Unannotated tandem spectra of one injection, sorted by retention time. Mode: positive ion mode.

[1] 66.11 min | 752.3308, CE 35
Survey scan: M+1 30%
|m/z (Th)|RA|
|---:|---:|
|477.398|7|
|605.432|100|
|606.403|40|
|623.326|15|
|624.318|5|

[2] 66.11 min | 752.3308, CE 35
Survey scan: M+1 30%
|m/z (Th)|RA|
|---:|---:|
|478.385|5|
|605.609|27|
|606.451|100|
|607.376|10|
|624.349|15|

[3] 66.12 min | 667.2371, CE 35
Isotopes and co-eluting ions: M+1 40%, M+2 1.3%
|m/z (Th)|RA|
|---:|---:|
|389.271|28|
|444.529|14|
|477.367|19|
|501.520|14|
|505.400|35|
|536.648|16|
|604.679|14|
|621.289|40|
|630.882|26|
|631.603|17|
|644.951|22|
|648.710|100|
|649.587|36|
|658.507|17|

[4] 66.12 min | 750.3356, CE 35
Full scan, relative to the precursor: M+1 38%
|m/z (Th)|RA|
|---:|---:|
|475.292|7|
|603.453|100|
|621.341|12|

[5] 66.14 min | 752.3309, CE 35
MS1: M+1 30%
|m/z (Th)|RA|
|---:|---:|
|477.248|6|
|605.396|100|
|623.302|11|

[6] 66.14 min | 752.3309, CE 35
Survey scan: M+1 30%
|m/z (Th)|RA|
|---:|---:|
|381.227|4|
|477.354|7|
|605.422|100|
|606.423|36|
|623.323|14|

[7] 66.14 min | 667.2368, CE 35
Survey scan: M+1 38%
|m/z (Th)|RA|
|---:|---:|
|287.164|24|
|323.079|40|
|350.125|31|
|453.849|24|
|463.317|27|
|504.819|31|
|537.557|23|
|538.322|32|
|591.707|30|
|592.314|37|
|607.211|43|
|612.666|32|
|648.402|96|
|649.433|100|

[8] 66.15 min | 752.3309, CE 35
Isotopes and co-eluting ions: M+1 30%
|m/z (Th)|RA|
|---:|---:|
|478.377|6|
|605.598|28|
|606.458|100|
|607.400|13|
|624.339|14|

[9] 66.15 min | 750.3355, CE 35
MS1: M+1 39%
|m/z (Th)|RA|
|---:|---:|
|475.445|7|
|603.381|100|
|621.328|11|

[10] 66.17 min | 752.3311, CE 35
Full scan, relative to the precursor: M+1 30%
|m/z (Th)|RA|
|---:|---:|
|477.475|6|
|605.390|100|
|623.308|12|

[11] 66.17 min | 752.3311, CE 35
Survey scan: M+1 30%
|m/z (Th)|RA|
|---:|---:|
|477.343|7|
|605.425|100|
|606.390|27|
|623.326|14|

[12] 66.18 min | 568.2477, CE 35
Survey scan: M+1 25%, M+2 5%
|m/z (Th)|RA|
|---:|---:|
|179.020|22|
|289.987|14|
|308.064|100|
|326.066|78|
|403.412|13|
|406.358|9|
|421.269|22|
|439.296|9|
|475.285|10|
|493.388|6|
|524.462|8|
|549.571|10|
|550.350|62|
|558.563|6|

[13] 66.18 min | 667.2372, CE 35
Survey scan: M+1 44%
|m/z (Th)|RA|
|---:|---:|
|297.052|25|
|323.175|25|
|390.246|18|
|485.925|26|
|489.454|27|
|504.970|100|
|546.262|32|
|571.297|19|
|592.323|76|
|621.464|26|
|635.159|18|
|648.444|99|
|649.379|88|
|658.317|23|

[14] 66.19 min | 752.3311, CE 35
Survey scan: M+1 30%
|m/z (Th)|RA|
|---:|---:|
|478.371|5|
|605.629|27|
|606.458|100|
|607.430|17|
|623.441|4|
|624.354|13|

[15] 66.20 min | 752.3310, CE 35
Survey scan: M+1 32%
|m/z (Th)|RA|
|---:|---:|
|477.323|6|
|605.386|100|
|623.264|12|

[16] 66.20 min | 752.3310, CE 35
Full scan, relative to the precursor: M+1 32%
|m/z (Th)|RA|
|---:|---:|
|381.220|4|
|477.346|7|
|605.442|100|
|606.377|32|
|623.326|15|

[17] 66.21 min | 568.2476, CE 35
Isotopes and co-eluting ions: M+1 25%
|m/z (Th)|RA|
|---:|---:|
|179.031|22|
|277.270|5|
|290.129|14|
|308.067|100|
|318.257|6|
|326.132|78|
|403.277|14|
|406.277|8|
|421.199|22|
|439.232|10|
|475.387|6|
|493.438|6|
|524.459|9|
|550.263|56|

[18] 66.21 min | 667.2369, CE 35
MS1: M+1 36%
|m/z (Th)|RA|
|---:|---:|
|323.230|24|
|400.273|17|
|464.663|24|
|494.823|16|
|505.020|52|
|519.184|19|
|546.461|31|
|592.532|37|
|601.899|42|
|632.467|23|
|648.429|84|
|649.466|100|
|650.251|21|
|654.489|22|

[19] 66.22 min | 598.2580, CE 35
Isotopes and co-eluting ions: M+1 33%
|m/z (Th)|RA|
|---:|---:|
|437.258|45|
|469.288|11|
|491.338|13|
|523.183|9|
|566.209|100|
|580.331|8|

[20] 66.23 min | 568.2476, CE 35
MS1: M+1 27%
|m/z (Th)|RA|
|---:|---:|
|178.961|24|
|290.085|13|
|308.094|100|
|326.147|69|
|403.207|12|
|406.357|7|
|421.359|16|
|438.329|4|
|439.221|9|
|475.311|7|
|493.323|5|
|524.403|12|
|549.483|7|
|550.358|45|

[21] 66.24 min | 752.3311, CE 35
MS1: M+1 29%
|m/z (Th)|RA|
|---:|---:|
|381.212|4|
|477.355|6|
|605.409|100|
|606.386|21|
|623.286|14|

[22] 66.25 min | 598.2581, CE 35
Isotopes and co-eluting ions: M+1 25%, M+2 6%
|m/z (Th)|RA|
|---:|---:|
|437.242|47|
|469.259|14|
|491.385|16|
|523.296|8|
|566.225|100|
|580.397|6|

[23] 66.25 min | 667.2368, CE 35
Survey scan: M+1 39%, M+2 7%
|m/z (Th)|RA|
|---:|---:|
|361.431|31|
|481.564|24|
|505.195|44|
|509.337|18|
|528.492|30|
|535.066|25|
|543.450|19|
|546.552|35|
|592.417|25|
|594.308|23|
|639.527|27|
|648.452|97|
|649.483|100|
|658.207|26|

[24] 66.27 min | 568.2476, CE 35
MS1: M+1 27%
|m/z (Th)|RA|
|---:|---:|
|179.110|20|
|290.096|17|
|308.083|100|
|326.113|68|
|403.292|8|
|406.293|5|
|421.317|16|
|438.408|4|
|439.318|9|
|475.281|8|
|524.388|18|
|549.300|5|
|550.421|49|

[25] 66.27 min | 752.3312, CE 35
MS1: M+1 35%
|m/z (Th)|RA|
|---:|---:|
|477.377|6|
|605.412|100|
|606.409|33|
|623.368|12|

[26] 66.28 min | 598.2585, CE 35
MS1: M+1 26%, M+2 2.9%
|m/z (Th)|RA|
|---:|---:|
|437.227|58|
|469.278|14|
|491.323|18|
|523.247|12|
|565.674|15|
|566.308|100|
|580.349|7|

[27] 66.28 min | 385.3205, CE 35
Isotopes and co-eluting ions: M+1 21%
|m/z (Th)|RA|
|---:|---:|
|176.045|6|
|188.051|14|
|326.309|100|

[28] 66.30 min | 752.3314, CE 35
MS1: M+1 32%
|m/z (Th)|RA|
|---:|---:|
|381.231|4|
|477.472|6|
|604.836|11|
|605.454|100|
|623.383|11|

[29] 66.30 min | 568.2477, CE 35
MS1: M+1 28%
|m/z (Th)|RA|
|---:|---:|
|178.976|23|
|290.048|15|
|308.118|100|
|318.264|5|
|326.072|79|
|403.243|9|
|406.222|6|
|421.350|14|
|439.274|9|
|475.364|6|
|493.354|5|
|524.443|22|
|549.768|14|
|550.387|45|

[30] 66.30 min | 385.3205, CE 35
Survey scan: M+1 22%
|m/z (Th)|RA|
|---:|---:|
|176.071|6|
|188.061|13|
|326.300|100|

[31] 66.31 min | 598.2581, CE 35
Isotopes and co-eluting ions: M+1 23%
|m/z (Th)|RA|
|---:|---:|
|269.137|4|
|437.206|59|
|469.294|18|
|491.373|19|
|523.363|8|
|565.645|11|
|566.333|100|
|580.360|7|

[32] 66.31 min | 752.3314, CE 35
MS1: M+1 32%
|m/z (Th)|RA|
|---:|---:|
|381.158|5|
|477.298|7|
|605.439|100|
|606.381|42|
|623.313|15|
|624.336|5|

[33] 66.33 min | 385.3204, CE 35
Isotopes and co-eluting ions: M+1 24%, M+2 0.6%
|m/z (Th)|RA|
|---:|---:|
|176.054|6|
|188.072|13|
|326.298|100|

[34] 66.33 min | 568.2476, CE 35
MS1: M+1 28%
|m/z (Th)|RA|
|---:|---:|
|179.092|22|
|290.107|16|
|308.111|100|
|326.047|82|
|403.320|7|
|406.346|8|
|421.190|23|
|439.339|10|
|475.358|7|
|493.288|4|
|522.208|5|
|524.370|29|
|549.847|12|
|550.473|38|

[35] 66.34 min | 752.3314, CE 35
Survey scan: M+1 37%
|m/z (Th)|RA|
|---:|---:|
|477.309|5|
|605.398|100|
|623.371|9|

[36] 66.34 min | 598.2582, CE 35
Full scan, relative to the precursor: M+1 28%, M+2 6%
|m/z (Th)|RA|
|---:|---:|
|437.292|48|
|469.339|16|
|491.279|15|
|523.362|8|
|566.208|100|
|580.374|6|

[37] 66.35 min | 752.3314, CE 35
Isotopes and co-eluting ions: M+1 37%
|m/z (Th)|RA|
|---:|---:|
|477.327|7|
|605.407|100|
|606.408|35|
|623.319|15|

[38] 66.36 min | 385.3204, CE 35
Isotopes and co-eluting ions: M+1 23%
|m/z (Th)|RA|
|---:|---:|
|176.160|6|
|188.058|12|
|326.309|100|

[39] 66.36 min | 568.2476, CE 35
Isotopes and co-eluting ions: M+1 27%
|m/z (Th)|RA|
|---:|---:|
|179.031|22|
|181.088|4|
|275.213|5|
|290.141|14|
|308.121|100|
|318.262|5|
|326.097|78|
|403.268|10|
|406.300|7|
|421.251|22|
|439.420|9|
|475.402|7|
|524.463|32|
|550.369|51|

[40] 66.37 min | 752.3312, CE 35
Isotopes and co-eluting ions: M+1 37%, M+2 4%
|m/z (Th)|RA|
|---:|---:|
|477.474|6|
|605.399|100|
|623.289|11|

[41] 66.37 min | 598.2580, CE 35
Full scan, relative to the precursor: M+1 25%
|m/z (Th)|RA|
|---:|---:|
|437.311|47|
|469.188|16|
|491.246|14|
|523.416|8|
|566.249|100|
|580.398|7|

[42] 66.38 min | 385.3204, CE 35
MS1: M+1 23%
|m/z (Th)|RA|
|---:|---:|
|176.093|5|
|188.156|12|
|326.349|100|
|327.331|21|

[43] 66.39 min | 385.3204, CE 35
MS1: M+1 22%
|m/z (Th)|RA|
|---:|---:|
|176.050|6|
|188.054|14|
|326.276|100|

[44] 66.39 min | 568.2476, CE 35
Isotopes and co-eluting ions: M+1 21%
|m/z (Th)|RA|
|---:|---:|
|179.002|23|
|274.154|4|
|290.199|12|
|308.091|100|
|318.343|4|
|326.053|73|
|403.282|9|
|406.382|6|
|421.300|18|
|439.247|11|
|475.417|6|
|524.416|29|
|549.716|10|
|550.423|38|

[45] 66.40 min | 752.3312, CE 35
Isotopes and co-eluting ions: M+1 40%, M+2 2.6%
|m/z (Th)|RA|
|---:|---:|
|477.254|6|
|605.384|100|
|623.356|9|

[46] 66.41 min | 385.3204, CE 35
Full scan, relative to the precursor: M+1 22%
|m/z (Th)|RA|
|---:|---:|
|176.108|6|
|188.118|15|
|326.322|100|
|327.328|31|

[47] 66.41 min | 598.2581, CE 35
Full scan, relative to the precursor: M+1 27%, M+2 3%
|m/z (Th)|RA|
|---:|---:|
|437.279|50|
|469.182|18|
|491.409|12|
|523.255|9|
|566.298|100|
|580.357|9|

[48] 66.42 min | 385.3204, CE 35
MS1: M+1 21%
|m/z (Th)|RA|
|---:|---:|
|176.055|5|
|188.112|12|
|326.318|100|

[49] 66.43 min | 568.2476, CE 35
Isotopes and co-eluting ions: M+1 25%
|m/z (Th)|RA|
|---:|---:|
|179.041|23|
|290.147|14|
|308.112|100|
|318.248|5|
|326.066|81|
|403.204|9|
|406.310|6|
|421.211|22|
|439.260|12|
|475.318|6|
|493.299|5|
|524.337|24|
|549.743|8|
|550.351|38|

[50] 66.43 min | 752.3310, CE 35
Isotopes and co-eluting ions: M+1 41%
|m/z (Th)|RA|
|---:|---:|
|381.203|4|
|477.448|4|
|605.385|100|
|623.478|9|

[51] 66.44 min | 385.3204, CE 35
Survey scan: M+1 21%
|m/z (Th)|RA|
|---:|---:|
|176.047|8|
|188.115|18|
|189.193|5|
|326.339|100|
|327.315|64|

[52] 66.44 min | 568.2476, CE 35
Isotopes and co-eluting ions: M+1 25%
|m/z (Th)|RA|
|---:|---:|
|178.930|25|
|290.090|14|
|308.025|100|
|309.178|9|
|326.079|91|
|327.166|8|
|403.247|12|
|421.240|29|
|439.224|16|
|475.326|8|
|524.304|39|
|525.503|11|
|550.267|57|
|551.370|16|

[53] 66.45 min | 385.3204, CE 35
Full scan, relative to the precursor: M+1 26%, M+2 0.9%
|m/z (Th)|RA|
|---:|---:|
|176.105|5|
|188.135|12|
|326.315|100|

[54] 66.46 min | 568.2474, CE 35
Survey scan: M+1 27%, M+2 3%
|m/z (Th)|RA|
|---:|---:|
|179.031|23|
|277.076|7|
|290.232|16|
|308.131|100|
|326.015|83|
|403.236|10|
|406.383|5|
|421.309|23|
|439.364|8|
|475.341|6|
|493.175|6|
|524.384|26|
|549.673|9|
|550.382|40|

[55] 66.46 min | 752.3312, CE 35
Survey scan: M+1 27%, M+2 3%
|m/z (Th)|RA|
|---:|---:|
|477.287|6|
|605.365|100|
|623.368|12|
|734.318|5|

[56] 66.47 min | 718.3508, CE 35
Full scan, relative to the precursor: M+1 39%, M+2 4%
|m/z (Th)|RA|
|---:|---:|
|409.365|5|
|571.408|100|
|589.243|8|
|643.599|5|

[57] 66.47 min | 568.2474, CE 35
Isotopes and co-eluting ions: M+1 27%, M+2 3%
|m/z (Th)|RA|
|---:|---:|
|179.055|21|
|290.132|14|
|308.049|100|
|309.174|8|
|326.034|87|
|403.238|11|
|421.298|23|
|439.223|13|
|475.325|7|
|493.221|8|
|524.389|32|
|525.377|12|
|550.308|49|
|551.322|15|

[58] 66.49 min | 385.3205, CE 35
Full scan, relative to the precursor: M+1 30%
|m/z (Th)|RA|
|---:|---:|
|176.162|5|
|188.080|13|
|326.316|100|

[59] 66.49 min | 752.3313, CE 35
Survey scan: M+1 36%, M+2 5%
|m/z (Th)|RA|
|---:|---:|
|477.339|5|
|605.327|100|
|623.471|9|

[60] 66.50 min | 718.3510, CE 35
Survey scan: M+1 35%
|m/z (Th)|RA|
|---:|---:|
|409.452|4|
|571.373|100|
|589.380|8|
|643.549|6|

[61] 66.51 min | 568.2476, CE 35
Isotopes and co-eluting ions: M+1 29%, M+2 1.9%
|m/z (Th)|RA|
|---:|---:|
|179.021|18|
|290.160|12|
|308.033|100|
|309.092|10|
|326.019|86|
|403.237|10|
|406.393|9|
|421.304|26|
|439.204|13|
|475.318|7|
|524.368|34|
|525.457|9|
|550.304|53|
|551.329|15|

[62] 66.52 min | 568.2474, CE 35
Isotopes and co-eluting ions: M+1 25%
|m/z (Th)|RA|
|---:|---:|
|179.024|21|
|290.179|14|
|308.087|100|
|326.183|67|
|403.200|8|
|406.208|6|
|421.278|23|
|439.264|8|
|475.292|5|
|493.469|5|
|524.320|25|
|549.724|7|
|550.455|33|

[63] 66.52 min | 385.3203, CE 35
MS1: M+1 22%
|m/z (Th)|RA|
|---:|---:|
|176.149|5|
|188.154|14|
|326.337|100|

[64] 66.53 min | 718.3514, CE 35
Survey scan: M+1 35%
|m/z (Th)|RA|
|---:|---:|
|409.384|5|
|571.442|100|
|589.254|8|
|643.464|5|

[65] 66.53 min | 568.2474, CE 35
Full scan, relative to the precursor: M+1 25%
|m/z (Th)|RA|
|---:|---:|
|179.000|21|
|290.200|12|
|308.056|100|
|309.091|7|
|326.050|78|
|403.298|12|
|406.337|8|
|421.269|26|
|422.353|8|
|439.220|12|
|524.382|41|
|525.384|14|
|550.294|49|
|551.320|18|

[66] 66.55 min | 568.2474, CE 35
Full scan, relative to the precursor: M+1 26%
|m/z (Th)|RA|
|---:|---:|
|179.083|20|
|274.016|4|
|290.094|13|
|308.032|100|
|318.240|5|
|326.054|70|
|403.215|9|
|406.377|5|
|421.407|18|
|439.338|4|
|475.376|4|
|493.329|5|
|524.300|39|
|550.346|36|

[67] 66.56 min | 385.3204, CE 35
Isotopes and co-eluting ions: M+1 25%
|m/z (Th)|RA|
|---:|---:|
|176.139|5|
|188.093|12|
|326.298|100|

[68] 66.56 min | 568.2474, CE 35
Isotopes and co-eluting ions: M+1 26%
|m/z (Th)|RA|
|---:|---:|
|178.977|21|
|290.130|12|
|308.062|100|
|309.133|13|
|326.057|85|
|403.275|13|
|406.357|10|
|421.288|28|
|439.233|12|
|475.384|10|
|524.319|53|
|525.345|18|
|550.305|54|
|551.342|23|

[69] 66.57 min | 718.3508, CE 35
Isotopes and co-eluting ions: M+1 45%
|m/z (Th)|RA|
|---:|---:|
|409.363|6|
|571.424|100|
|589.474|8|
|643.471|6|

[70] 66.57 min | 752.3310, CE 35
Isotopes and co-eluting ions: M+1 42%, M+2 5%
|m/z (Th)|RA|
|---:|---:|
|477.339|9|
|605.411|100|
|623.310|12|

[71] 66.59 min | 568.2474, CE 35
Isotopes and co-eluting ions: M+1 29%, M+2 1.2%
|m/z (Th)|RA|
|---:|---:|
|178.999|21|
|290.163|13|
|308.069|100|
|326.082|71|
|403.225|9|
|406.307|7|
|421.340|17|
|439.372|4|
|475.362|5|
|493.290|6|
|523.940|10|
|524.553|41|
|549.722|9|
|550.353|32|

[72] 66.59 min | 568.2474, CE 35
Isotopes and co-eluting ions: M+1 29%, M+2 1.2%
|m/z (Th)|RA|
|---:|---:|
|179.076|20|
|290.117|11|
|308.082|100|
|309.254|8|
|326.067|88|
|403.268|10|
|406.273|8|
|421.245|23|
|422.325|7|
|439.161|9|
|524.327|69|
|525.449|21|
|550.336|54|
|551.411|17|

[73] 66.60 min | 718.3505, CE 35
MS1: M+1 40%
|m/z (Th)|RA|
|---:|---:|
|409.394|5|
|571.411|100|
|589.208|9|
|643.570|5|

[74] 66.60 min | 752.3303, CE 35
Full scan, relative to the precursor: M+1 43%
|m/z (Th)|RA|
|---:|---:|
|477.414|6|
|605.384|100|
|623.398|10|

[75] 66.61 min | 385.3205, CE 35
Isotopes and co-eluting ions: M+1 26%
|m/z (Th)|RA|
|---:|---:|
|176.128|5|
|188.128|14|
|326.310|100|

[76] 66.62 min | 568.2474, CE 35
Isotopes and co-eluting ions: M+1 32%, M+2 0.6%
|m/z (Th)|RA|
|---:|---:|
|179.043|22|
|274.181|4|
|290.094|16|
|308.104|100|
|326.142|79|
|403.297|10|
|406.397|8|
|421.326|19|
|439.356|7|
|475.335|7|
|493.355|5|
|524.465|57|
|549.903|12|
|550.516|30|

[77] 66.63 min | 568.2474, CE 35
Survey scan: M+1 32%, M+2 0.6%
|m/z (Th)|RA|
|---:|---:|
|178.982|19|
|290.125|11|
|308.093|100|
|309.167|8|
|326.061|93|
|403.302|11|
|406.284|7|
|421.303|18|
|422.293|6|
|439.146|8|
|524.382|82|
|525.420|23|
|550.308|45|
|551.327|14|

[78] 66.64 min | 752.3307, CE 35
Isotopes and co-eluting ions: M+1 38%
|m/z (Th)|RA|
|---:|---:|
|477.272|6|
|605.390|100|
|623.332|11|
|734.510|5|

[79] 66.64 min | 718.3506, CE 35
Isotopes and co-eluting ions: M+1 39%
|m/z (Th)|RA|
|---:|---:|
|571.394|100|
|589.473|9|
|643.364|4|

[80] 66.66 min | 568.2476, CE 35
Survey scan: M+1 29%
|m/z (Th)|RA|
|---:|---:|
|179.050|21|
|290.199|13|
|308.095|100|
|326.098|82|
|403.306|7|
|406.390|6|
|421.399|13|
|439.251|6|
|449.329|6|
|493.338|7|
|523.752|7|
|524.485|66|
|549.628|6|
|550.389|32|

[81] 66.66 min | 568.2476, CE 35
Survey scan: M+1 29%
|m/z (Th)|RA|
|---:|---:|
|179.046|17|
|290.231|7|
|308.091|87|
|309.196|8|
|326.091|72|
|403.220|11|
|406.217|9|
|421.238|21|
|439.184|8|
|475.278|6|
|524.365|100|
|525.409|27|
|550.270|49|
|551.312|15|

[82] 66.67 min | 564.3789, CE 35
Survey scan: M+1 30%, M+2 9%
|m/z (Th)|RA|
|---:|---:|
|176.985|60|
|246.117|6|
|248.112|46|
|274.343|9|
|288.250|24|
|300.288|18|
|317.309|100|
|388.382|17|
|411.442|7|
|424.435|12|
|425.406|6|
|481.440|6|
|489.415|5|
|546.409|9|

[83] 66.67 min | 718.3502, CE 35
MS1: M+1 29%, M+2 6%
|m/z (Th)|RA|
|---:|---:|
|409.400|4|
|486.375|4|
|571.388|100|
|589.534|7|
|643.449|5|

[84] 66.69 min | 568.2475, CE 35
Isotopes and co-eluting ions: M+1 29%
|m/z (Th)|RA|
|---:|---:|
|178.963|21|
|290.093|14|
|308.115|100|
|318.395|5|
|326.196|61|
|403.282|9|
|406.325|10|
|421.348|17|
|449.285|5|
|493.255|5|
|523.619|5|
|524.358|68|
|549.387|5|
|550.328|35|

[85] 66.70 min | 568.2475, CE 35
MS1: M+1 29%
|m/z (Th)|RA|
|---:|---:|
|179.005|18|
|290.067|11|
|308.069|85|
|309.223|9|
|326.053|73|
|327.087|7|
|403.327|9|
|421.245|20|
|475.377|8|
|493.288|7|
|524.355|100|
|525.477|23|
|550.296|52|
|551.451|15|

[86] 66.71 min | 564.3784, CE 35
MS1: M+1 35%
|m/z (Th)|RA|
|---:|---:|
|177.068|84|
|246.265|8|
|248.188|53|
|274.305|6|
|286.241|8|
|288.214|19|
|300.376|23|
|317.317|100|
|318.368|6|
|411.336|8|
|424.409|15|
|425.429|9|
|481.555|13|
|546.397|10|

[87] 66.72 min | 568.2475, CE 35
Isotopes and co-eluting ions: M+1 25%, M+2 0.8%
|m/z (Th)|RA|
|---:|---:|
|179.059|20|
|290.107|12|
|308.105|100|
|318.348|5|
|326.135|69|
|403.402|6|
|406.325|8|
|421.276|16|
|449.253|5|
|475.407|5|
|493.209|7|
|524.355|72|
|549.256|4|
|550.300|35|

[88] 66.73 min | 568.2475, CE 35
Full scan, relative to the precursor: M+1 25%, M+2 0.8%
|m/z (Th)|RA|
|---:|---:|
|178.964|18|
|290.057|10|
|308.092|79|
|309.211|6|
|326.077|75|
|403.285|9|
|406.344|8|
|421.298|15|
|422.277|6|
|493.299|9|
|524.352|100|
|525.331|28|
|550.287|48|
|551.362|13|

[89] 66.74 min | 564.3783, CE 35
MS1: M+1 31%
|m/z (Th)|RA|
|---:|---:|
|177.007|66|
|248.154|48|
|274.290|7|
|300.351|28|
|305.313|6|
|317.229|100|
|318.381|5|
|424.397|14|
|481.531|10|
|489.294|7|
|493.494|6|
|545.879|6|
|546.587|12|
|549.507|5|

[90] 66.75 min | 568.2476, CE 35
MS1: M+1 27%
|m/z (Th)|RA|
|---:|---:|
|179.072|19|
|290.103|11|
|308.124|100|
|326.122|78|
|403.319|10|
|406.274|10|
|421.315|16|
|449.185|7|
|475.349|9|
|493.391|10|
|523.540|6|
|524.352|79|
|549.416|7|
|550.316|45|

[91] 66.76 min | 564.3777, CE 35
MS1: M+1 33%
|m/z (Th)|RA|
|---:|---:|
|177.082|63|
|246.310|7|
|248.172|43|
|274.170|5|
|288.309|16|
|300.293|18|
|317.341|100|
|388.463|20|
|411.333|6|
|424.450|11|
|481.369|7|
|489.283|5|
|546.384|13|
|547.462|5|

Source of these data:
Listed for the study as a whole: Petroselinum crispum, blank sample
Mass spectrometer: LTQ-FT (Thermo Fisher Scientific)
This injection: treatment: cultivation shelf grown, 34S labeled; tissue: root; organism: Petroselinum crispum; cultivar: Paramount
Study: LC-MS analysis of parsley
